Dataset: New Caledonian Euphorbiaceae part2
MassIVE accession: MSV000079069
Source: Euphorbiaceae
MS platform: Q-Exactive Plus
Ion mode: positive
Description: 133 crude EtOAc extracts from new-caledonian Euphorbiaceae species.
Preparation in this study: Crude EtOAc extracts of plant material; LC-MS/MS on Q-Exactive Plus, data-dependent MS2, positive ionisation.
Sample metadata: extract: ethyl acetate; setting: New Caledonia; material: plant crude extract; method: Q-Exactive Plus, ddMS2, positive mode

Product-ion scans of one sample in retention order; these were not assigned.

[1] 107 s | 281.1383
abundant, > 40 %: m/z 97.0652, 235.1328, 189.1275, 165.1275
less abundant, 10–40 %: m/z 109.0650, 63.9645, 217.1223, 139.0752, 147.0804, 171.1164, 173.1323, 193.1232, 69.0705, 175.1115, 119.0856, 161.1323, 131.0854, 147.1166, 203.1064, 175.0753, 137.0598, 121.0646

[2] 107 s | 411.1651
abundant, > 40 %: m/z 219.1014, 59.0499, 215.1066, 225.0745, 229.1218, 169.0858, 139.0391, 213.0909, 243.1020, 185.0963, 189.0914, 187.1113, 179.1062, 315.1215
less abundant, 10–40 %: m/z 233.1175, 169.1010, 201.0910, 269.1187, 173.0962, 253.1217, 231.1014, 157.0646

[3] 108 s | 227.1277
abundant, > 40 %: m/z 85.0653, 149.0961, 191.1065, 131.0856
less abundant, 10–40 %: m/z 167.1066, 209.1170, 145.1011, 163.1116, 121.1013, 71.0497, 67.0548, 107.0858, 119.0857, 165.0908, 121.0649, 111.0443
low abundance, ≤ 10 %: m/z 79.0547, 114.0916, 125.0598, 93.0702, 137.0960, 173.0958

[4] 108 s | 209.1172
abundant, > 40 %: m/z 149.0960, 131.0855, 191.1065, 209.1171
less abundant, 10–40 %: m/z 145.1011, 163.1116, 107.0858, 121.1013, 95.0495, 121.0649, 71.0497, 93.0703, 165.0909, 203.9382, 79.0547, 167.1064, 105.0702, 69.0704, 107.0493, 153.0908, 119.0856, 125.0597

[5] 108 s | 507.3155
abundant, > 40 %: m/z 507.3151
less abundant, 10–40 %: m/z 379.2676
low abundance, ≤ 10 %: m/z 380.2708, 377.2040, 266.1832, 490.2871, 489.3029

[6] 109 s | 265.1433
abundant, > 40 %: m/z 173.1324, 131.0856, 201.1273
less abundant, 10–40 %: m/z 105.0702, 161.0960, 219.1377, 159.1167, 159.0804, 247.1330, 145.0648, 143.0854, 149.0598, 265.1429, 97.0651, 174.1357, 121.0649, 205.0855, 235.1330, 133.0648, 191.1432, 133.1012, 69.0705

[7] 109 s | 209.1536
abundant, > 40 %: m/z 149.0961, 209.1534, 107.0858, 95.0496, 121.1014
less abundant, 10–40 %: m/z 131.0856, 151.1117, 153.0909, 99.0808, 191.1430, 93.0703, 133.1012, 121.0650, 203.9384, 95.0859, 109.1015, 149.1324, 145.1012, 149.0600, 125.0962, 191.1068, 135.0805

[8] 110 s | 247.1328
abundant, > 40 %: m/z 131.0856, 173.1325, 143.0856, 201.1274, 186.9278
less abundant, 10–40 %: m/z 159.0803, 168.9173, 161.0962, 105.0702, 187.0755, 133.1013, 159.1166, 247.1324, 97.0652, 205.0860, 119.0857
low abundance, ≤ 10 %: m/z 132.0889, 133.0649, 69.0705, 229.1216, 199.0547, 93.0702

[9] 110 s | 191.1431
abundant, > 40 %: m/z 191.1429, 107.0858, 121.1013, 173.1324, 131.0855
less abundant, 10–40 %: m/z 133.1012, 135.0805, 149.0961, 121.0650, 145.1012, 147.1169, 95.0859, 149.1323, 105.0701, 93.0703, 81.0704, 61.0113, 163.1481, 150.9511, 135.1168, 119.0859, 109.0650

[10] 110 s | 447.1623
abundant, > 40 %: m/z 250.0810, 189.0522
less abundant, 10–40 %: m/z 447.1622, 205.0473, 251.0850
low abundance, ≤ 10 %: m/z 235.0572, 190.0555

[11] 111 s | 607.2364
abundant, > 40 %: m/z 445.1829, 189.0521
less abundant, 10–40 %: m/z 607.2358, 446.1863, 444.1747
low abundance, ≤ 10 %: m/z 190.0590, 429.1519, 65.0438, 430.1579

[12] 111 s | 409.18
abundant, > 40 %: m/z 409.1830
low abundance, ≤ 10 %: m/z 229.1206, 247.1307, 285.0950, 179.1071, 59.0499

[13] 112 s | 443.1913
abundant, > 40 %: m/z 189.1274, 147.0805, 85.0289
less abundant, 10–40 %: m/z 217.1223, 161.1325, 171.1170, 235.1327, 131.0856, 109.0651, 97.0288, 127.0392, 139.0392, 69.0341, 175.0758, 119.0858, 263.1270, 199.1115, 151.0387, 175.1116
low abundance, ≤ 10 %: m/z 133.1014, 190.1305, 245.1176

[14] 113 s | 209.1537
abundant, > 40 %: m/z 151.1117, 209.1535, 191.1431, 107.0857, 203.9383, 95.0859, 121.1012
less abundant, 10–40 %: m/z 149.0961, 95.0495, 173.1325, 133.1012, 149.1324, 99.0808, 125.0961, 153.0911, 97.0652, 109.1014, 83.0495, 135.0804, 185.9277, 93.0703, 69.0704

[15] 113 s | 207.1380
abundant, > 40 %: m/z 147.1168, 207.1379, 189.1274, 161.1325, 119.0857, 149.0961, 123.0806, 107.0858, 105.0702, 184.9693, 137.0961
less abundant, 10–40 %: m/z 133.1012, 121.1014, 99.0445, 147.0804, 95.0860, 171.1171, 109.0651, 151.0755, 165.1276, 81.0704, 93.0703

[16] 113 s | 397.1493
abundant, > 40 %: m/z 139.0390, 109.0651, 95.0495, 83.0497, 163.0752, 97.0653
less abundant, 10–40 %: m/z 147.0805, 121.0651, 177.0911, 161.0962, 205.0860, 111.0444, 135.0807, 137.0597, 149.0961, 123.0442, 181.0861, 107.0858, 173.0962, 191.0701, 175.0754, 149.0598

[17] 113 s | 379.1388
abundant, > 40 %: m/z 139.0390, 95.0496, 203.0702, 379.1385, 83.0133
less abundant, 10–40 %: m/z 215.1066, 137.0598, 213.0910, 269.1171, 175.0754, 83.0496, 173.0960, 201.0909, 187.1116, 159.0804, 109.0651, 163.0755, 315.1227, 197.0961, 185.0961, 261.1122, 205.0859

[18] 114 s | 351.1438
abundant, > 40 %: m/z 95.0496, 147.0804, 83.0497, 351.1433, 139.0391, 181.0862, 137.0599, 185.0961, 121.0649, 305.1387, 287.1278, 149.0961, 187.1118, 173.0964, 227.1061, 159.0806, 109.0653, 175.0755, 215.1066, 157.1016, 123.0443, 241.1226

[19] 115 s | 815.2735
abundant, > 40 %: m/z 419.1311
less abundant, 10–40 %: m/z 420.1344, 401.1204
low abundance, ≤ 10 %: m/z 301.1041, 64.0920, 357.1289, 402.1239

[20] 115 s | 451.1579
abundant, > 40 %: m/z 231.0993, 389.1575, 405.1508, 271.1303, 407.1699, 65.9078, 203.0525, 289.1411, 309.1526, 103.9318
less abundant, 10–40 %: m/z 51.9255

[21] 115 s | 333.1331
abundant, > 40 %: m/z 185.0961, 179.0706, 95.0497, 269.1173, 111.0443, 227.1064, 287.1269, 109.0652, 333.1333, 64.0575, 199.1118, 241.1227, 55.0186, 173.0959, 215.1075, 161.0964, 137.0600, 83.0498, 213.0910, 175.0758, 187.1119, 159.0807

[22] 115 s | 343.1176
abundant, > 40 %: m/z 255.1011, 343.1174, 251.1060, 269.1168, 213.0911, 297.1120, 279.1017, 227.1063, 185.0956, 237.0909, 69.0341, 189.0907, 95.0495, 223.1112, 137.0596, 209.0962, 239.1072, 241.1213, 139.0390, 175.0754, 161.0596, 199.1119

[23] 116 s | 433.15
abundant, > 40 %: m/z 206.0549
less abundant, 10–40 %: m/z 313.0702, 283.0598
low abundance, ≤ 10 %: m/z 207.0588, 433.1461, 337.0705, 397.0913, 323.0912, 314.0735, 219.0622, 191.0310, 351.0858, 379.0795, 284.0634, 343.0807, 367.0813, 203.0676, 415.1008, 295.0597

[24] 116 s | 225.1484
abundant, > 40 %: m/z 99.0444
less abundant, 10–40 %: m/z 107.0858, 183.1379, 123.1169, 71.0497, 109.0650, 123.0806, 121.1014, 167.1066, 149.0960
low abundance, ≤ 10 %: m/z 165.1273, 97.0651, 125.0962, 95.0859, 85.0289, 147.1167, 83.0860, 113.0963, 207.1380, 100.0477, 165.0067, 81.0705

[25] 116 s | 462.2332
abundant, > 40 %: m/z 109.0651, 121.0649
less abundant, 10–40 %: m/z 201.1274, 219.1381, 157.0860, 247.1329, 127.0754, 97.0651, 229.1221, 139.0755, 161.0959, 119.0857, 129.0911, 85.0289, 69.0705
low abundance, ≤ 10 %: m/z 185.1325, 205.1221, 175.1485, 111.0806, 149.0594, 177.1273, 173.1321

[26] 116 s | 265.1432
abundant, > 40 %: m/z 121.0650, 219.1379, 109.0651, 97.0652, 149.0598
less abundant, 10–40 %: m/z 69.0705, 83.0861, 107.0859, 201.1275, 161.0961, 111.0807, 93.0703, 139.0755, 123.0806, 159.1169, 119.0858, 173.1322, 177.1275, 129.0912, 220.1413, 159.0807, 95.0860

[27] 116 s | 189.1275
abundant, > 40 %: m/z 189.1275, 147.1169
less abundant, 10–40 %: m/z 171.1169, 131.0857, 119.0857, 156.0935, 105.0702, 145.1013, 174.1039, 147.0806, 143.0856
low abundance, ≤ 10 %: m/z 161.1325, 148.1202, 107.0859, 133.1014, 161.0961, 146.1097, 91.0546, 95.0496, 159.1169, 172.1197, 69.0342

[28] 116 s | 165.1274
abundant, > 40 %: m/z 107.0858, 81.0704
less abundant, 10–40 %: m/z 165.1274, 123.1170, 85.0653, 109.0651
low abundance, ≤ 10 %: m/z 147.1169, 105.0702, 142.9671, 93.0703, 121.1014, 108.0891, 95.0859, 123.0806, 55.0550, 119.0857, 57.0706, 79.0548, 82.0737, 81.0341, 69.0705, 115.9643

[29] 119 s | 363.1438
abundant, > 40 %: m/z 163.0753, 253.1221, 97.0652, 205.0858, 149.0961, 177.0909, 191.0701, 213.0909, 95.0495, 225.1273, 159.0804
less abundant, 10–40 %: m/z 363.1432, 107.0858, 105.0338, 235.1118, 175.0753, 137.0596, 165.0549, 209.1323, 299.1274, 345.1327, 317.1382

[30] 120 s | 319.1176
abundant, > 40 %: m/z 177.0547, 217.0496, 171.0441, 227.1066
less abundant, 10–40 %: m/z 125.0599, 97.0652, 145.0648, 209.0961, 237.0910, 133.0649, 149.0597, 199.1120, 255.1015, 213.0909, 189.0546, 79.0548, 161.0597, 131.0493, 137.0598, 185.0960, 181.1011, 117.0702

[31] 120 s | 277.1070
abundant, > 40 %: m/z 147.0805, 185.0962, 157.1012, 97.0653, 193.0860, 121.0651, 213.0911
less abundant, 10–40 %: m/z 153.0548, 107.0495, 135.0441, 175.1119, 125.0598, 79.0549, 142.0780, 203.1067, 231.1013, 123.0443, 161.0961, 95.0495, 171.0805, 143.0859, 119.0858

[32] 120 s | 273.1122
abundant, > 40 %: m/z 149.0598
less abundant, 10–40 %: m/z 273.1121, 121.0651, 227.1066, 199.1120, 185.0962, 209.0963, 97.0652, 95.0496, 213.0909
low abundance, ≤ 10 %: m/z 181.1011, 137.0598, 143.0854, 171.1167, 150.0629, 157.1012, 203.1067, 109.0651, 255.1017, 171.0804, 125.0600, 69.0342

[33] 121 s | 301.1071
abundant, > 40 %: m/z 301.1077, 255.1018, 227.1067, 143.0857, 237.0915, 209.0962, 213.0909, 177.0548, 121.0651, 131.0858, 97.0652, 199.1118, 171.0803
less abundant, 10–40 %: m/z 185.0962, 95.0496, 149.0599, 109.0651, 197.0961, 241.0861, 211.1121, 159.0805, 69.0342

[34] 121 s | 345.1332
abundant, > 40 %: m/z 253.1223, 299.1277, 281.1170, 213.0911, 225.1272, 211.1119, 175.0755, 239.1065, 185.0959, 147.0806, 187.0755, 159.0805, 95.0495, 345.1336, 271.1330, 203.0701, 327.1231
less abundant, 10–40 %: m/z 189.0911, 255.1377, 257.1170, 235.1128, 197.0965

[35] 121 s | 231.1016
abundant, > 40 %: m/z 147.0805, 185.0962, 157.1013
less abundant, 10–40 %: m/z 231.1018, 213.0912, 161.0963, 171.0806, 142.0779, 203.1067, 175.1118, 143.0860, 129.0701, 148.0838, 167.0857, 173.0600, 186.0997
low abundance, ≤ 10 %: m/z 189.0912, 119.0859, 105.0703, 133.1013, 131.0859, 145.1014

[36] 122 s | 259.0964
abundant, > 40 %: m/z 121.0651, 213.0911, 185.0962
less abundant, 10–40 %: m/z 157.1012, 231.1017, 259.0966, 241.0859, 167.0857, 171.0803, 143.0857, 169.1014
low abundance, ≤ 10 %: m/z 142.0780, 195.0804, 64.0707, 214.0943, 203.1067, 145.1013, 105.0702, 129.0701, 69.0341, 161.0962, 175.1116

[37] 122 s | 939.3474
abundant, > 40 %: m/z 481.1682
less abundant, 10–40 %: m/z 482.1716, 349.1258
low abundance, ≤ 10 %: m/z 463.1577

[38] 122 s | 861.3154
abundant, > 40 %: m/z 481.1681
less abundant, 10–40 %: m/z 482.1714, 349.1261
low abundance, ≤ 10 %: m/z 463.1570

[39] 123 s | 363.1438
abundant, > 40 %: m/z 163.0753, 253.1221, 149.0963, 97.0653, 205.0858, 177.0909, 95.0496, 79.0549, 345.1335, 137.0599, 191.0704, 213.0913, 83.0496
less abundant, 10–40 %: m/z 271.1323, 175.0752, 159.0805, 165.0546, 131.0854, 225.1277, 185.0959, 363.1439, 299.1280

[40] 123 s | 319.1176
abundant, > 40 %: m/z 217.0497, 177.0547, 171.0441, 227.1068
less abundant, 10–40 %: m/z 209.0962, 133.0650, 97.0651, 145.0648, 125.0602, 237.0906, 189.0547, 149.0595, 255.1014, 95.0498, 199.0398, 273.1125, 199.1119, 213.0904, 161.0596, 301.1069, 79.0548, 117.0703

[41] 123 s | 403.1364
abundant, > 40 %: m/z 403.1367
low abundance, ≤ 10 %: m/z 359.1496, 114.0914, 151.0199, 65.0390, 55.0592

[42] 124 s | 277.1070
abundant, > 40 %: m/z 147.0805, 185.0963, 157.1012, 193.0859, 97.0654, 121.0651, 125.0599, 153.0548, 213.0910
less abundant, 10–40 %: m/z 107.0496, 175.1116, 135.0442, 142.0779, 161.0964, 79.0548, 123.0443, 231.1014, 203.1066, 119.0856, 143.0856, 105.0705, 169.1013

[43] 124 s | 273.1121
abundant, > 40 %: m/z 149.0598
less abundant, 10–40 %: m/z 273.1122, 121.0651, 227.1068, 199.1117, 185.0961, 209.0962, 95.0496, 97.0653, 213.0909, 137.0599, 181.1013
low abundance, ≤ 10 %: m/z 143.0857, 157.1012, 171.1170, 150.0633, 109.0652, 203.1069, 107.0497, 69.0341, 171.0805, 255.1014

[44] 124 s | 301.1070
abundant, > 40 %: m/z 255.1017, 301.1066, 227.1067, 237.0911, 177.0548, 97.0653, 209.0965, 213.0912, 199.1121, 121.0651, 149.0598, 159.0807, 197.0962, 171.0805, 143.0858, 185.0958, 187.0754, 241.0859, 95.0496, 181.1017, 211.1122, 199.0753

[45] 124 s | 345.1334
abundant, > 40 %: m/z 299.1276, 253.1224, 213.0912, 281.1171, 187.0754, 225.1274, 345.1331, 147.0804, 271.1328, 175.0754, 211.1114, 95.0497, 327.1227, 239.1066, 185.0960, 159.0805
less abundant, 10–40 %: m/z 257.1171, 189.0911, 255.1380, 203.0702, 197.0962, 205.0858

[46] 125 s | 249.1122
abundant, > 40 %: m/z 249.1122, 159.0806, 187.0754, 135.1170
less abundant, 10–40 %: m/z 131.0857, 189.0911, 204.0782, 161.0962, 231.1017, 129.0701, 157.0650, 171.0804, 216.0781, 199.0753
low abundance, ≤ 10 %: m/z 143.0857, 145.0649, 203.0704, 160.0838, 188.0799, 221.1171, 144.0572, 205.0842

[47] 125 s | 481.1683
abundant, > 40 %: m/z 481.1678
less abundant, 10–40 %: m/z 349.1252
low abundance, ≤ 10 %: m/z 64.0744, 463.1565, 231.0991, 155.0316, 350.1297, 419.1671, 401.1551, 383.1443, 464.1555, 349.1634, 280.2172, 95.0495, 292.0135, 287.1243

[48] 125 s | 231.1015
abundant, > 40 %: m/z 147.0806, 185.0962
less abundant, 10–40 %: m/z 157.1013, 231.1017, 213.0910, 161.0962, 171.0805, 142.0779, 175.1118, 203.1069, 129.0702, 173.0598, 143.0858, 148.0838
low abundance, ≤ 10 %: m/z 189.0912, 186.1000, 167.0856, 119.0857, 133.1014, 105.0704, 145.1016, 159.0803

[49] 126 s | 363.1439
abundant, > 40 %: m/z 163.0753, 205.0858, 149.0960, 97.0652, 253.1221, 177.0911, 95.0495
less abundant, 10–40 %: m/z 191.0701, 159.0805, 147.0802, 213.0913, 107.0857, 121.1012, 79.0548, 345.1338, 105.0339, 185.0961, 175.0753, 299.1272, 131.0855, 109.0652, 225.1269

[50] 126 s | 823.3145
abundant, > 40 %: m/z 403.1360, 443.1674
less abundant, 10–40 %: m/z 444.1711, 404.1389
low abundance, ≤ 10 %: m/z 114.0917, 403.0822

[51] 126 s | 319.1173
abundant, > 40 %: m/z 177.0547, 227.1069, 217.0496, 255.1013, 149.0597, 213.0907, 109.0652, 199.1118, 209.0958, 301.1069, 171.0442, 97.0653
less abundant, 10–40 %: m/z 137.0599, 145.0650, 185.0966, 95.0497, 133.0651, 273.1123, 237.0913, 211.1118, 187.1117, 159.0803

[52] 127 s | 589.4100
abundant, > 40 %: m/z 589.4130
low abundance, ≤ 10 %: m/z 64.1858

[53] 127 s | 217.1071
abundant, > 40 %: m/z 155.0703, 111.0444, 173.0809
less abundant, 10–40 %: m/z 217.1066, 83.0497, 101.0601, 157.0110, 55.0549
low abundance, ≤ 10 %: m/z 89.0602, 127.0754, 171.0442, 156.0735, 129.0548, 87.0445, 175.1483, 112.0477, 89.0239, 85.0652, 105.0701, 83.0860, 199.0966, 174.0846

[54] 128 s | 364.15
abundant, > 40 %: m/z 163.0753, 97.0653, 177.0910, 205.0860, 149.0961, 95.0496, 253.1225, 107.0859, 364.1473
less abundant, 10–40 %: m/z 131.0857, 213.0912, 159.0805, 121.1015, 109.0652, 137.0596, 175.0752, 83.0497, 191.0703, 147.0806, 345.1332, 114.0916, 185.0965

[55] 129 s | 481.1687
abundant, > 40 %: m/z 481.1671
less abundant, 10–40 %: m/z 349.1253
low abundance, ≤ 10 %: m/z 463.1566, 422.2636, 114.0916, 350.1293, 266.1558, 265.1521, 231.0990, 137.0596, 419.1676, 401.1589, 155.0309, 464.1629, 55.9351, 228.1573, 287.0373, 185.0813, 475.5307, 59.0140, 207.8350, 56.9363

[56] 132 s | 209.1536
abundant, > 40 %: m/z 165.1275
less abundant, 10–40 %: m/z 209.1534, 149.0962, 121.1014, 107.0859, 109.0651, 95.0497, 203.9384, 151.1117, 166.1308, 81.0340, 123.0808
low abundance, ≤ 10 %: m/z 149.1326, 69.0341, 123.1171, 95.0857, 191.1430, 81.0705, 64.0725, 93.0704, 69.0706, 83.0497

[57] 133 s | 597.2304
abundant, > 40 %: m/z 175.0365, 597.2303, 399.1409, 385.1261
less abundant, 10–40 %: m/z 204.0755, 219.0625, 217.0838
low abundance, ≤ 10 %: m/z 386.1286, 400.1436, 413.1534, 114.0912, 401.1551, 352.1287, 176.0396, 397.1236, 65.9065, 550.2065, 205.0462, 549.2075

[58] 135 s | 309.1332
abundant, > 40 %: m/z 179.0703, 151.0754, 191.0702, 139.0754, 111.0443, 153.0547, 171.0653
less abundant, 10–40 %: m/z 137.0598, 309.1331, 69.0341, 125.0599, 81.0704, 109.0651, 181.0858, 135.0441, 163.0753, 55.0550, 83.0496, 129.0547, 291.1222, 85.0653, 231.1017

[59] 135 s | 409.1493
abundant, > 40 %: m/z 125.0599, 175.0755, 111.0444, 203.0704, 159.0806, 83.0497, 161.0597, 147.0805, 153.0547, 187.0755, 133.0650, 69.0341, 179.0703, 151.0756, 163.0753, 139.0390, 191.0701, 95.0497, 97.0289
less abundant, 10–40 %: m/z 135.0805, 201.0910, 131.0856

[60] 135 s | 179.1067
abundant, > 40 %: m/z 179.1064, 133.1011
less abundant, 10–40 %: m/z 107.0858, 161.0959, 93.0702, 105.0701
low abundance, ≤ 10 %: m/z 134.9561, 119.0857, 121.0648, 134.1045, 91.0547, 151.1116, 133.0648, 137.0597, 95.0496, 109.1013, 150.9508, 151.0750, 123.1170, 135.1166, 119.0490, 109.0648

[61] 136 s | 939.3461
abundant, > 40 %: m/z 481.1681
less abundant, 10–40 %: m/z 463.1572, 482.1713, 349.1257
low abundance, ≤ 10 %: m/z 405.1525, 401.1563, 419.1667, 231.0986, 464.1600, 387.1409

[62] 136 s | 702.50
abundant, > 40 %: m/z 701.4944, 702.4974

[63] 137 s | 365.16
abundant, > 40 %: m/z 151.1120, 97.0652, 195.1016, 109.0652, 165.0549, 197.0965, 213.0914, 179.1068, 137.0599, 191.0708
less abundant, 10–40 %: m/z 163.0755, 255.1377, 111.0443, 107.0861, 169.1013, 133.1015, 161.0963, 105.0338, 114.0918, 159.0804, 123.0444, 95.0497
